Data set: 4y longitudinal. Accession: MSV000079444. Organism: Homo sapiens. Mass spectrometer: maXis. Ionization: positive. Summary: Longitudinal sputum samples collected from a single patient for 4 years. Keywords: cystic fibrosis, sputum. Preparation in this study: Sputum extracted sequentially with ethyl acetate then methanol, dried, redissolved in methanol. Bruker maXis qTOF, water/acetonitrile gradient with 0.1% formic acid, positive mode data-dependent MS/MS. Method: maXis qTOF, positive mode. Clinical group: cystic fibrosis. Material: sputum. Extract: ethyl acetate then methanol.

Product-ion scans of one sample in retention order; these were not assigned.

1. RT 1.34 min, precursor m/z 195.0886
71.941 (50), 73.071 (31), 110.963 (37), 120.945 (45), 122.946 (34), 125.033 (46), 133.028 (37), 135.025 (47), 138.937 (36), 139.926 (79), 140.903 (45), 140.951 (100), 143.117 (15), 154.036 (48), 156.966 (24), 158.916 (38), 158.966 (38), 174.965 (36), 176.932 (39), 176.974 (77)

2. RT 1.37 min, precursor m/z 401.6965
70.981 (51), 96.032 (62), 132.096 (55), 167.043 (49), 184.933 (53), 189.085 (60), 195.079 (46), 231.158 (47), 242.124 (77), 267.153 (49), 274.096 (100), 280.119 (54), 288.175 (46), 292.681 (45), 300.151 (56), 312.020 (51), 323.135 (64), 339.099 (57), 386.841 (44), 391.204 (45), 399.162 (49), 399.232 (83)

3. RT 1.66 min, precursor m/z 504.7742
200.136 (74), 209.057 (82), 244.138 (96), 245.106 (71), 247.125 (75), 252.856 (75), 257.155 (83), 261.136 (87), 267.110 (90), 297.120 (69), 315.132 (69), 355.116 (69), 355.195 (69), 359.158 (81), 372.157 (79), 380.098 (81), 386.083 (89), 394.166 (76), 396.104 (100), 435.074 (82), 443.158 (72), 496.236 (82)

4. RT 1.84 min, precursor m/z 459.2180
120.106 (53), 156.070 (40), 170.073 (31), 183.117 (31), 185.049 (30), 187.098 (42), 196.053 (35), 199.059 (30), 201.071 (30), 201.122 (32), 202.080 (34), 215.138 (81), 216.088 (30), 217.087 (47), 227.060 (42), 230.071 (34), 241.147 (33), 244.078 (40), 245.069 (100), 251.097 (32), 298.042 (39), 302.130 (31)

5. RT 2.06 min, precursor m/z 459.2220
116.063 (29), 120.075 (22), 149.057 (27), 172.106 (26), 185.049 (24), 187.105 (24), 187.145 (24), 195.032 (23), 198.123 (22), 199.064 (79), 209.097 (25), 214.911 (24), 217.093 (36), 229.158 (24), 239.112 (26), 244.134 (35), 245.073 (100), 247.137 (29), 280.983 (27), 298.135 (42), 318.844 (26), 327.110 (33)

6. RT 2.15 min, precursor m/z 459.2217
79.879 (50), 110.059 (36), 115.083 (36), 155.074 (42), 169.112 (42), 181.053 (53), 183.114 (37), 183.160 (38), 187.102 (100), 199.065 (71), 200.051 (42), 200.080 (41), 217.073 (36), 229.122 (53), 230.113 (43), 245.071 (53), 282.034 (42), 283.024 (37), 285.029 (38), 317.853 (37), 344.167 (48), 364.186 (48)

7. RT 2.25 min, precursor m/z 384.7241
101.068 (48), 102.057 (38), 109.054 (41), 109.888 (37), 121.061 (39), 155.078 (46), 156.067 (43), 175.218 (48), 183.119 (40), 196.053 (44), 237.101 (47), 255.123 (37), 269.013 (37), 269.075 (43), 283.865 (56), 285.079 (46), 301.891 (46), 321.114 (40), 335.147 (41), 341.233 (39), 356.158 (100), 365.668 (50)

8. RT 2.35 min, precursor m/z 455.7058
107.039 (16), 116.066 (37), 160.087 (16), 213.046 (19), 213.097 (24), 216.132 (17), 217.087 (17), 217.195 (16), 219.105 (20), 245.072 (100), 261.107 (16), 267.123 (22), 298.134 (26), 316.146 (33), 326.137 (17), 344.142 (24), 344.171 (16), 349.112 (22), 410.148 (17), 410.668 (19), 430.765 (23), 442.220 (18)

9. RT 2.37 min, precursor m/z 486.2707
132.002 (26), 133.054 (47), 178.914 (28), 183.068 (23), 191.082 (25), 199.065 (24), 201.114 (25), 229.149 (92), 247.118 (26), 293.164 (26), 318.158 (25), 325.848 (26), 357.225 (29), 380.175 (23), 395.225 (29), 397.177 (26), 401.216 (26), 433.676 (23), 444.235 (24), 453.242 (100), 459.212 (27), 483.187 (25)

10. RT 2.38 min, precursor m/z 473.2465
102.047 (40), 170.868 (43), 180.020 (47), 201.117 (45), 204.082 (42), 215.133 (100), 217.096 (42), 227.064 (58), 227.108 (48), 241.923 (44), 243.141 (43), 254.148 (40), 296.149 (45), 303.151 (48), 311.181 (41), 331.159 (42), 350.150 (47), 354.928 (41), 459.903 (42), 467.202 (46), 470.264 (82), 471.285 (41)

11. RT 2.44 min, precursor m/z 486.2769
127.079 (31), 129.093 (24), 153.057 (15), 155.076 (62), 228.138 (20), 229.152 (19), 252.133 (26), 284.108 (17), 334.843 (60), 335.174 (17), 367.206 (19), 380.221 (18), 397.237 (16), 409.225 (39), 409.729 (36), 426.222 (16), 444.742 (22), 445.252 (16), 452.703 (17), 453.248 (100), 453.749 (52), 455.706 (16)

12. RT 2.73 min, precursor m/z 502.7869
129.068 (31), 139.818 (32), 173.090 (36), 189.125 (71), 203.067 (53), 242.151 (100), 243.134 (40), 243.153 (46), 261.150 (47), 313.178 (33), 319.107 (31), 344.198 (41), 349.187 (44), 359.201 (43), 383.204 (35), 400.219 (45), 418.244 (33), 426.725 (34), 435.737 (31), 436.218 (32), 446.912 (37), 494.305 (40)

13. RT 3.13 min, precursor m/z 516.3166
102.050 (9), 110.065 (10), 157.057 (14), 166.078 (10), 171.103 (10), 184.093 (17), 185.104 (10), 201.125 (11), 213.084 (10), 215.132 (13), 229.150 (100), 230.154 (20), 233.148 (14), 266.169 (10), 300.159 (10), 301.146 (18), 323.225 (10), 404.663 (10), 414.192 (10), 415.140 (10), 437.098 (11), 492.239 (10)

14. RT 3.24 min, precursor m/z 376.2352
98.086 (41), 117.053 (27), 120.073 (42), 121.076 (23), 124.106 (54), 125.102 (23), 129.062 (23), 130.057 (36), 164.079 (24), 169.129 (100), 174.101 (25), 187.047 (27), 201.080 (23), 209.161 (27), 215.130 (45), 217.128 (40), 240.135 (29), 256.059 (26), 262.130 (24), 272.132 (23), 326.150 (24), 342.715 (26)

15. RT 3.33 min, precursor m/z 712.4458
165.057 (7), 201.128 (6), 209.077 (5), 233.166 (5), 284.119 (27), 285.116 (8), 285.174 (6), 294.976 (5), 369.206 (10), 388.722 (5), 397.206 (31), 398.204 (6), 415.202 (7), 469.236 (5), 486.253 (100), 487.254 (29), 488.262 (7), 510.289 (16), 595.371 (5), 623.374 (11), 669.148 (6), 682.684 (6)

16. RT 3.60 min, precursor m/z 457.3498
62.018 (23), 102.021 (22), 104.043 (24), 114.119 (26), 120.074 (23), 129.095 (26), 163.069 (28), 170.876 (26), 185.158 (41), 187.131 (22), 199.173 (90), 200.176 (37), 216.112 (27), 227.123 (25), 227.170 (100), 228.170 (33), 233.120 (22), 244.097 (26), 346.404 (24), 358.167 (23), 412.731 (23), 431.079 (24)

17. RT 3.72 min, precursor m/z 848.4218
129.097 (25), 138.062 (27), 244.103 (40), 247.134 (23), 253.106 (24), 270.127 (24), 276.130 (68), 288.922 (25), 330.167 (38), 391.170 (29), 408.199 (38), 409.230 (24), 437.187 (38), 455.166 (27), 457.708 (30), 458.230 (42), 459.216 (27), 519.236 (100), 605.303 (37), 683.001 (28), 756.847 (33), 820.398 (30)

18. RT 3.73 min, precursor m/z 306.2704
113.051 (35), 132.097 (46), 133.095 (17), 146.110 (25), 147.088 (31), 156.172 (25), 160.040 (20), 182.181 (22), 196.907 (31), 200.197 (24), 201.197 (22), 219.065 (33), 220.879 (27), 230.050 (22), 232.984 (31), 241.153 (29), 244.222 (100), 245.219 (26), 273.849 (13), 280.077 (29), 289.968 (26), 306.274 (30)

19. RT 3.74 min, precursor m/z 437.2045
102.043 (73), 104.051 (84), 121.081 (96), 132.078 (93), 135.964 (96), 136.066 (100), 143.073 (78), 173.970 (91), 196.148 (90), 197.125 (100), 211.047 (97), 226.120 (79), 243.144 (91), 274.112 (96), 281.093 (76), 323.930 (93), 353.117 (88), 358.204 (75), 375.203 (81), 379.175 (81), 381.258 (75), 405.164 (90)

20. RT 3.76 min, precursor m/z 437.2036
101.061 (71), 120.078 (79), 159.014 (100), 176.089 (72), 202.117 (65), 226.114 (75), 277.124 (72), 298.108 (69), 303.124 (100), 310.866 (64), 343.164 (82), 344.873 (67), 353.162 (79), 354.123 (72), 360.796 (75), 361.117 (81), 366.099 (78), 385.673 (68), 399.163 (65), 402.114 (74), 404.147 (69), 419.155 (75)

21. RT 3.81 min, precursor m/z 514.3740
120.071 (50), 143.109 (76), 171.107 (100), 172.112 (33), 199.176 (98), 205.839 (30), 219.079 (29), 227.170 (37), 256.200 (29), 268.163 (30), 284.197 (49), 346.875 (29), 348.659 (29), 353.177 (29), 369.292 (34), 376.148 (29), 397.281 (29), 413.156 (34), 422.244 (29), 434.685 (29), 447.184 (34), 460.151 (29)

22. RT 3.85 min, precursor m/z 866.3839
142.169 (19), 274.916 (14), 279.135 (17), 353.666 (19), 374.161 (17), 374.209 (15), 381.145 (16), 425.168 (20), 437.214 (14), 508.231 (15), 526.213 (28), 536.204 (36), 539.245 (39), 540.253 (38), 554.208 (100), 555.207 (22), 658.292 (15), 673.286 (16), 674.288 (24), 734.718 (15), 738.401 (18), 831.330 (16)

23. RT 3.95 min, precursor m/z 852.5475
200.108 (22), 266.150 (20), 299.174 (24), 313.227 (21), 342.219 (40), 344.197 (21), 373.182 (26), 375.241 (22), 409.279 (20), 413.196 (22), 413.239 (100), 414.236 (38), 437.190 (62), 440.288 (37), 441.264 (24), 444.281 (20), 487.312 (21), 570.841 (21), 605.721 (20), 720.430 (54), 797.426 (25), 808.017 (21)

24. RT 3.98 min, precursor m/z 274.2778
91.045 (76), 106.080 (32), 110.980 (92), 191.052 (83), 191.164 (65), 201.826 (32), 209.086 (87), 214.128 (89), 225.119 (78), 226.102 (100), 240.113 (81)

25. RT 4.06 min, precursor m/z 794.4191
179.063 (24), 193.992 (22), 225.152 (19), 228.848 (17), 229.150 (76), 233.071 (25), 266.162 (22), 279.127 (100), 280.131 (25), 281.140 (19), 302.151 (17), 340.681 (19), 350.173 (18), 437.193 (20), 441.898 (18), 495.258 (17), 554.257 (18), 568.241 (30), 572.282 (21), 683.786 (19), 723.362 (19), 728.937 (20)

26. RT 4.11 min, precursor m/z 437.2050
111.049 (80), 129.989 (62), 130.089 (77), 133.061 (83), 143.070 (63), 190.964 (69), 201.117 (63), 211.015 (60), 225.050 (86), 236.982 (95), 253.163 (85), 269.102 (82), 275.071 (74), 283.192 (71), 310.928 (74), 326.183 (100), 336.902 (88), 338.148 (65), 348.202 (68), 353.146 (86), 423.291 (82), 432.059 (65)

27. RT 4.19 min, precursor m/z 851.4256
120.071 (9), 226.953 (8), 279.162 (8), 297.140 (8), 354.959 (14), 377.353 (11), 377.708 (9), 437.191 (100), 437.248 (10), 438.195 (22), 471.884 (9), 528.295 (11), 635.317 (10), 636.922 (8), 649.273 (8), 666.372 (11), 669.272 (13), 674.801 (10), 706.315 (11), 724.487 (8), 745.609 (9), 814.222 (8)

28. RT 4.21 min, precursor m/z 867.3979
101.063 (21), 200.128 (17), 249.737 (25), 298.139 (19), 310.119 (16), 316.298 (17), 343.201 (27), 390.847 (27), 397.237 (16), 407.164 (19), 419.195 (30), 431.178 (22), 451.211 (18), 453.166 (100), 454.169 (17), 456.836 (17), 486.245 (16), 581.769 (19), 599.158 (17), 714.831 (22), 728.895 (16), 731.384 (16)

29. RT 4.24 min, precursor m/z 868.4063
120.076 (14), 203.131 (15), 215.142 (16), 216.144 (14), 268.140 (16), 271.309 (15), 288.162 (12), 305.313 (15), 332.171 (18), 362.180 (14), 382.296 (14), 438.192 (14), 453.166 (100), 453.219 (23), 454.167 (22), 455.165 (39), 524.893 (15), 567.898 (13), 603.315 (13), 611.527 (13), 635.733 (19), 689.694 (13)

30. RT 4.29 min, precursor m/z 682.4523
136.070 (18), 197.127 (15), 214.122 (14), 230.150 (14), 275.108 (18), 332.186 (14), 334.904 (16), 349.715 (14), 373.159 (15), 425.500 (17), 430.191 (13), 432.162 (14), 435.257 (13), 437.188 (100), 438.197 (30), 468.833 (16), 504.269 (14), 508.289 (18), 525.263 (15), 616.808 (16), 642.760 (14), 654.454 (15)

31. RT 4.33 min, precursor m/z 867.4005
104.045 (18), 127.046 (25), 243.132 (21), 249.049 (18), 279.165 (25), 302.141 (26), 314.175 (19), 326.226 (20), 453.017 (21), 453.165 (100), 454.175 (25), 454.293 (23), 455.174 (20), 510.251 (18), 515.152 (20), 593.261 (19), 669.838 (25), 705.257 (18), 709.681 (18), 727.756 (25), 740.272 (29), 742.239 (21)

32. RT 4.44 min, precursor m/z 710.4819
133.079 (8), 152.924 (10), 170.089 (10), 229.151 (8), 241.169 (10), 245.131 (9), 294.157 (9), 295.178 (9), 346.042 (8), 437.189 (100), 437.238 (10), 438.194 (63), 451.237 (8), 453.162 (8), 454.951 (10), 526.787 (9), 542.826 (11), 587.716 (8), 596.493 (11), 625.810 (8), 674.280 (9), 677.807 (9)

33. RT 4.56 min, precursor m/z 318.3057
97.061 (15), 98.964 (16), 102.080 (19), 106.078 (23), 123.108 (15), 136.070 (23), 142.996 (15), 170.102 (18), 172.953 (19), 176.998 (16), 188.088 (17), 194.905 (17), 212.234 (16), 213.264 (19), 215.043 (17), 230.234 (17), 256.259 (100), 257.261 (14), 272.303 (16), 276.204 (18), 300.283 (13), 316.315 (36)

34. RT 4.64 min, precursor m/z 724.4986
102.051 (10), 107.959 (7), 165.128 (7), 184.063 (7), 209.100 (7), 215.127 (9), 239.094 (7), 241.181 (8), 307.144 (8), 311.157 (7), 344.182 (7), 368.898 (8), 399.226 (7), 412.238 (10), 437.189 (100), 438.191 (34), 453.233 (8), 476.220 (9), 530.258 (8), 587.411 (7), 591.353 (7), 614.751 (7)

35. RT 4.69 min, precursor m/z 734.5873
120.068 (33), 123.132 (19), 178.122 (20), 182.071 (18), 184.071 (42), 185.070 (30), 193.115 (28), 227.178 (22), 325.185 (19), 356.283 (17), 373.148 (17), 410.202 (23), 421.227 (19), 437.190 (100), 438.202 (51), 453.170 (17), 482.533 (22), 498.292 (20), 571.270 (17), 574.809 (23), 574.842 (18), 686.366 (18)

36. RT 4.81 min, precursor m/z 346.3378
102.086 (26), 122.088 (15), 146.110 (24), 150.108 (13), 196.907 (11), 200.928 (14), 226.210 (13), 243.054 (13), 256.259 (9), 257.180 (7), 259.018 (14), 284.289 (100), 285.298 (14), 286.304 (15), 286.893 (4), 304.143 (19), 325.174 (13), 327.157 (10), 328.321 (33), 339.225 (12), 342.229 (11)

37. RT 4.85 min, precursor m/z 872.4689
226.949 (22), 381.164 (35), 437.182 (20), 453.163 (60), 454.167 (100), 455.165 (58), 456.164 (49), 457.154 (16), 460.944 (16), 494.261 (19), 497.257 (18), 599.840 (21), 611.557 (16), 639.928 (17), 648.274 (16), 670.868 (18), 741.821 (20), 756.540 (18), 824.832 (18), 858.160 (20), 860.470 (17), 870.354 (28)

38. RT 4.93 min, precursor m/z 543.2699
82.047 (31), 102.045 (28), 110.063 (32), 129.099 (50), 132.060 (27), 139.074 (30), 175.079 (27), 189.000 (28), 197.125 (40), 215.142 (27), 217.131 (28), 260.172 (27), 273.131 (31), 277.121 (34), 307.089 (31), 365.881 (38), 368.844 (35), 382.907 (27), 400.854 (28), 437.191 (100), 438.199 (41), 448.203 (28)

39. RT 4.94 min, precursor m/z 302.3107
107.041 (40), 118.910 (29), 133.093 (46), 138.985 (41), 144.073 (41), 167.072 (25), 188.907 (44), 213.886 (29), 232.058 (23), 242.199 (37), 256.257 (33), 258.273 (25), 264.261 (31), 284.291 (100), 284.341 (7), 284.774 (22), 285.288 (39), 287.969 (22)

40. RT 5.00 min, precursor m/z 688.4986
124.077 (6), 129.091 (6), 133.082 (11), 157.078 (7), 168.097 (7), 175.092 (7), 185.131 (8), 215.139 (7), 225.137 (9), 269.076 (9), 273.316 (7), 274.270 (100), 275.274 (18), 275.313 (7), 277.290 (6), 283.118 (8), 399.223 (8), 406.202 (7), 406.278 (9), 437.187 (12), 477.264 (9), 498.501 (7)

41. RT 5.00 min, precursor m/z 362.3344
53.025 (12), 74.946 (11), 102.085 (15), 121.057 (13), 132.095 (40), 135.042 (11), 146.111 (14), 183.082 (14), 194.133 (15), 206.909 (18), 212.234 (23), 240.229 (11), 240.265 (12), 256.259 (85), 257.262 (38), 298.311 (16), 300.287 (100), 301.290 (13), 305.189 (13), 343.231 (12), 344.313 (12), 352.893 (15)

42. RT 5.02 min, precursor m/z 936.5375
129.097 (23), 155.092 (24), 175.099 (56), 176.105 (19), 306.147 (46), 307.145 (17), 389.256 (19), 434.243 (100), 435.243 (34), 436.250 (18), 437.187 (35), 438.208 (19), 528.240 (19), 547.326 (57), 582.346 (20), 618.975 (24), 646.392 (42), 650.800 (19), 710.382 (18), 759.464 (23), 820.736 (18), 838.909 (18)

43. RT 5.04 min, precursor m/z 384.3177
81.028 (79), 107.081 (68), 142.989 (68), 145.013 (70), 155.186 (94), 163.072 (100), 175.003 (87), 210.189 (66), 227.087 (83), 227.934 (77), 235.994 (91), 240.141 (100), 250.936 (77), 254.054 (53), 264.892 (64), 304.854 (72), 314.892 (98), 317.208 (74), 339.206 (94), 340.277 (55), 341.284 (75), 380.878 (81)

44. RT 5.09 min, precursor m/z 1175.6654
133.976 (27), 288.277 (13), 437.194 (100), 438.197 (20), 1000.841 (21), 1019.838 (15), 1045.102 (26), 1047.148 (23), 1067.637 (12), 1164.440 (5), 1165.193 (8), 1167.272 (14)

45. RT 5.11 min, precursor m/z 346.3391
85.993 (19), 102.084 (19), 114.087 (16), 156.083 (19), 187.099 (11), 223.031 (25), 227.952 (18), 240.274 (20), 256.256 (16), 263.153 (25), 266.270 (8), 267.190 (20), 283.902 (23), 284.292 (100), 285.295 (51), 286.260 (27), 286.291 (16), 302.300 (18), 304.869 (25), 327.010 (20), 344.227 (23), 344.334 (24)

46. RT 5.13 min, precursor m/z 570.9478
105.101 (24), 197.108 (25), 203.020 (29), 284.288 (29), 285.967 (25), 307.009 (25), 310.270 (26), 316.927 (100), 317.928 (45), 318.922 (35), 319.164 (27), 334.933 (36), 336.929 (27), 381.200 (29), 386.138 (38), 408.326 (29), 426.231 (28), 437.191 (60), 438.199 (35), 441.150 (29), 476.116 (25), 517.155 (27)

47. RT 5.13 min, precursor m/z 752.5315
104.045 (32), 129.095 (17), 166.078 (21), 203.094 (17), 217.163 (16), 280.147 (15), 339.196 (15), 340.276 (17), 341.285 (16), 363.293 (16), 394.735 (20), 437.197 (100), 438.194 (76), 440.240 (15), 455.163 (15), 523.328 (18), 525.883 (15), 583.844 (15), 606.540 (18), 633.362 (17), 690.426 (15), 697.985 (16)

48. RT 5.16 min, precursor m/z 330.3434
102.049 (28), 102.084 (56), 106.080 (29), 118.078 (37), 124.005 (31), 132.098 (50), 136.075 (44), 148.101 (26), 158.929 (41), 180.049 (23), 203.871 (37), 225.014 (44), 225.128 (29), 226.039 (29), 237.757 (24), 248.926 (31), 270.273 (100), 271.279 (47), 301.079 (28), 312.322 (99), 313.322 (21), 314.313 (46)

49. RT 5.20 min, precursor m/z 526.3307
119.075 (37), 135.109 (27), 149.125 (19), 165.098 (20), 171.108 (22), 175.140 (21), 210.946 (26), 220.079 (20), 267.281 (21), 275.088 (18), 339.298 (20), 341.304 (100), 342.305 (23), 364.392 (21), 390.065 (17), 394.763 (24), 429.202 (18), 430.943 (20), 438.191 (20), 459.170 (18), 463.122 (20), 524.206 (18)

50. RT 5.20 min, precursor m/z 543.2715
105.026 (10), 110.066 (13), 129.109 (12), 130.155 (13), 149.037 (12), 159.092 (14), 200.948 (12), 217.131 (11), 231.093 (11), 286.931 (11), 335.203 (10), 341.291 (11), 379.238 (11), 422.972 (11), 436.986 (12), 437.191 (100), 438.192 (23), 439.195 (12), 452.870 (11), 454.196 (13), 467.164 (13), 483.230 (13)

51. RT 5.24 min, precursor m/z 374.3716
106.045 (26), 108.090 (35), 110.967 (33), 143.058 (28), 147.108 (27), 150.106 (33), 156.125 (31), 158.115 (31), 174.892 (26), 198.118 (27), 242.066 (27), 254.977 (26), 255.222 (25), 257.995 (27), 295.161 (31), 312.322 (100), 313.326 (43), 314.059 (30), 326.323 (29), 331.222 (25), 337.030 (31), 356.357 (29)

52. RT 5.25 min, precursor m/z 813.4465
104.098 (26), 119.077 (28), 126.048 (23), 129.100 (24), 184.067 (100), 202.995 (25), 243.132 (27), 274.079 (24), 279.152 (27), 365.307 (29), 416.702 (30), 435.170 (23), 437.197 (26), 474.147 (20), 477.280 (24), 481.218 (21), 487.729 (24), 550.762 (36), 712.164 (21), 727.532 (31), 745.772 (21), 781.845 (21)

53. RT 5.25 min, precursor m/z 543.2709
102.059 (17), 115.043 (13), 120.078 (13), 127.069 (12), 129.980 (12), 133.971 (16), 136.073 (11), 184.069 (25), 298.177 (18), 305.084 (12), 319.121 (14), 339.302 (12), 363.446 (14), 368.008 (12), 379.206 (12), 390.187 (14), 400.834 (16), 437.191 (100), 438.195 (24), 457.194 (12), 463.927 (17), 472.278 (16)

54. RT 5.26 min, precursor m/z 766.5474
104.098 (31), 133.081 (30), 157.131 (29), 166.078 (34), 184.066 (29), 185.125 (31), 315.153 (30), 349.236 (38), 354.290 (54), 358.152 (29), 362.211 (37), 373.906 (31), 394.878 (38), 437.194 (100), 437.248 (54), 438.194 (84), 439.209 (34), 453.165 (30), 489.181 (30), 511.893 (32), 516.160 (31), 575.825 (41)

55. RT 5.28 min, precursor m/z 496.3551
115.047 (15), 124.996 (14), 125.987 (13), 142.996 (14), 147.934 (12), 153.984 (12), 156.986 (11), 167.971 (13), 184.067 (100), 186.077 (13), 203.020 (12), 217.046 (12), 233.087 (12), 251.053 (13), 259.057 (12), 270.131 (14), 277.071 (13), 295.079 (13), 330.954 (11), 389.735 (14), 437.189 (13), 440.193 (13)

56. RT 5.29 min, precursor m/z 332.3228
98.978 (13), 102.083 (19), 111.062 (13), 119.081 (14), 122.072 (12), 132.089 (11), 137.056 (14), 146.107 (15), 175.988 (19), 224.054 (12), 244.937 (11), 245.265 (12), 253.258 (13), 270.276 (100), 271.278 (22), 274.979 (12), 286.300 (12), 289.298 (14), 297.058 (12), 312.318 (34), 314.296 (12), 330.336 (46)

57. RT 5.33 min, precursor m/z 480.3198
110.064 (44), 135.120 (50), 145.011 (49), 149.125 (37), 167.971 (53), 173.013 (49), 197.058 (45), 215.042 (66), 229.049 (56), 242.846 (49), 263.230 (38), 270.190 (50), 283.084 (52), 297.123 (38), 316.125 (37), 319.089 (50), 337.278 (44), 339.281 (100), 343.987 (45), 362.218 (38), 382.444 (58), 421.210 (41)

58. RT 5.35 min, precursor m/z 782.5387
119.082 (21), 155.993 (17), 181.130 (15), 293.206 (14), 293.755 (18), 309.240 (13), 315.189 (16), 339.276 (17), 368.311 (100), 369.309 (21), 406.892 (21), 431.232 (15), 437.194 (64), 438.186 (28), 454.161 (15), 460.300 (14), 468.231 (18), 522.876 (19), 583.883 (15), 618.277 (14), 651.922 (15), 664.874 (14)

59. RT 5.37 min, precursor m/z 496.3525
91.060 (15), 104.099 (31), 114.049 (16), 116.980 (16), 158.962 (16), 161.003 (17), 166.166 (17), 184.067 (100), 185.077 (19), 185.083 (28), 186.074 (17), 251.050 (25), 277.069 (26), 283.078 (17), 295.083 (17), 342.303 (19), 350.308 (16), 365.091 (19), 386.995 (16), 437.189 (24), 451.512 (16), 453.158 (18)

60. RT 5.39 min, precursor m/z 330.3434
102.084 (36), 103.085 (32), 106.078 (35), 123.046 (22), 135.067 (13), 176.895 (27), 195.052 (33), 209.149 (31), 227.246 (11), 228.974 (30), 261.117 (25), 262.246 (25), 267.915 (27), 268.296 (45), 278.942 (27), 285.819 (12), 289.162 (32), 297.130 (27), 312.326 (100), 313.331 (33), 318.787 (27), 320.324 (28)

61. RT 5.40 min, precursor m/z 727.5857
93.063 (32), 120.073 (28), 136.066 (28), 242.140 (30), 256.126 (39), 309.125 (29), 313.354 (100), 314.352 (65), 315.379 (31), 316.316 (73), 317.311 (29), 419.211 (41), 420.761 (28), 437.188 (88), 439.198 (65), 441.309 (31), 480.201 (28), 494.236 (31), 619.385 (29), 663.709 (28), 712.126 (31), 722.137 (36)

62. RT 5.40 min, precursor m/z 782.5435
102.059 (8), 138.062 (9), 155.001 (9), 178.893 (7), 184.063 (8), 256.192 (7), 272.159 (11), 317.123 (7), 357.188 (9), 366.300 (8), 368.307 (100), 369.312 (30), 371.106 (8), 437.189 (21), 438.194 (7), 454.161 (7), 531.308 (8), 570.832 (8), 640.880 (7), 678.610 (7), 679.590 (7), 725.493 (7)

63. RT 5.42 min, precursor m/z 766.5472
129.097 (11), 158.959 (9), 167.829 (8), 187.142 (12), 228.147 (11), 231.749 (14), 328.224 (9), 354.191 (7), 355.120 (8), 417.251 (8), 437.119 (11), 437.192 (100), 438.194 (51), 439.200 (9), 451.207 (10), 455.171 (8), 467.289 (14), 484.575 (10), 518.930 (9), 594.434 (9), 658.252 (9), 681.396 (11)
